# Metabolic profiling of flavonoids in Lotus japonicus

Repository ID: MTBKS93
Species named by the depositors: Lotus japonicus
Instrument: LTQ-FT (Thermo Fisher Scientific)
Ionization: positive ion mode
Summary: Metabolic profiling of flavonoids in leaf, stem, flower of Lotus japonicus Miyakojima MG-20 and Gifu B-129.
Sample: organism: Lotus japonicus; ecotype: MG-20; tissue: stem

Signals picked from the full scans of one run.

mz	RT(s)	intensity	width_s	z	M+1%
224.739	19	4.1e3	34	-	-
272.191	26	1.3e4	34	-	-
573.378	26	6.3e3	45	-	-
1185.650	37	7.3e3	45	-	-
553.262	41	8.2e3	80	-	-
305.144	41	7.3e3	42	-	-
822.409	45	7.8e3	38	-	-
1124.784	45	6.2e3	72	-	-
551.337	45	5.3e3	34	-	-
378.029	49	2.1e4	19	-	-
609.259	49	6.4e3	103	-	-
377.042	53	2.1e4	34	-	-
1124.740	53	9.9e3	69	-	-
280.922	53	6.5e3	112	-	-
271.185	56	1.6e4	26	-	-
267.236	56	1.0e4	45	-	-
224.186	56	8.7e3	23	-	-
309.998	56	6.2e3	80	-	-
405.709	56	5.9e3	65	-	-
1101.628	56	5.2e3	53	1	78
561.863	56	4.9e3	34	-	-
811.397	60	9.5e3	180	-	-
308.001	64	7.3e3	30	-	-
295.267	64	7.2e3	42	-	-
1123.780	68	6.4e3	49	-	-
207.159	68	6.0e3	23	-	-
563.345	68	5.8e3	101	-	-
275.423	68	3.6e3	42	-	-
377.042	75	2.2e4	97	-	-
229.141	75	7.2e3	99	-	-
305.144	75	5.7e3	27	-	-
1146.709	79	5.9e3	101	-	-
249.203	87	1.6e4	19	-	-
207.159	87	9.5e3	23	-	-
224.186	91	1.0e4	46	-	-
405.711	91	6.9e3	74	-	-
559.855	91	5.0e3	69	-	-
372.906	91	3.4e3	58	-	-
281.168	91	2.5e3	31	-	-
559.869	98	4.9e3	90	-	-
810.378	98	3.1e3	23	-	-
559.865	102	8.4e3	47	-	-
1105.708	102	6.1e3	100	-	-
267.236	106	1.1e4	70	-	-
295.267	106	7.1e3	94	-	-
822.411	110	6.4e3	31	-	-
1155.614	110	4.5e3	27	-	-
270.307	114	3.1e3	27	-	-
376.032	118	1.7e4	16	-	-
374.900	118	8.9e3	23	-	-
236.184	118	5.3e3	62	-	-
224.186	122	1.1e4	43	-	-
818.914	130	8.3e3	39	-	-
559.354	130	5.4e3	55	-	-
562.849	133	7.5e3	43	-	-
235.180	138	2.4e4	31	-	-
378.030	138	1.6e4	39	-	-
1124.744	138	5.5e3	55	-	-
270.137	138	3.7e3	43	-	-
405.211	141	9.1e3	76	-	-
1125.610	141	4.2e3	31	-	-
270.141	145	4.3e3	183	-	-
610.272	149	8.5e3	76	-	-
280.919	153	4.8e3	39	-	-
267.236	157	1.1e4	68	-	-
224.186	157	9.8e3	52	-	-
250.209	161	1.1e4	78	-	-
609.259	161	6.0e3	53	-	-
405.208	165	1.6e4	136	-	-
252.217	165	6.8e3	68	-	-
559.367	169	7.3e3	44	-	-
552.355	169	7.2e3	81	-	-
374.899	169	5.6e3	120	-	-
235.180	173	1.9e4	16	-	-
810.375	173	4.6e3	36	-	-
207.159	177	7.3e3	61	-	-
250.209	181	1.5e4	21	-	-
223.527	181	4.1e3	28	-	-
405.711	181	4.1e3	29	-	-
540.948	186	6.9e3	32	-	-
235.180	190	2.2e4	16	1	26
304.642	190	1.1e4	29	-	-
280.920	190	5.2e3	136	-	-
374.567	193	7.2e3	32	-	-
235.180	206	1.8e4	21	-	-
250.209	206	7.6e3	32	-	-
551.344	206	5.5e3	152	-	-
367.237	206	4.8e3	188	-	-
295.267	206	3.9e3	68	-	-
559.353	206	3.6e3	60	2	90
207.159	214	5.8e3	16	-	-
270.138	214	5.5e3	76	-	-
818.911	214	5.4e3	20	-	-
367.229	218	4.7e3	40	-	-
374.901	222	5.0e3	44	-	-
1123.544	222	3.7e3	40	-	-
280.920	226	5.2e3	56	-	-
294.264	230	2.6e4	32	-	-
235.181	230	2.0e4	36	-	-
551.855	230	1.3e4	28	-	-
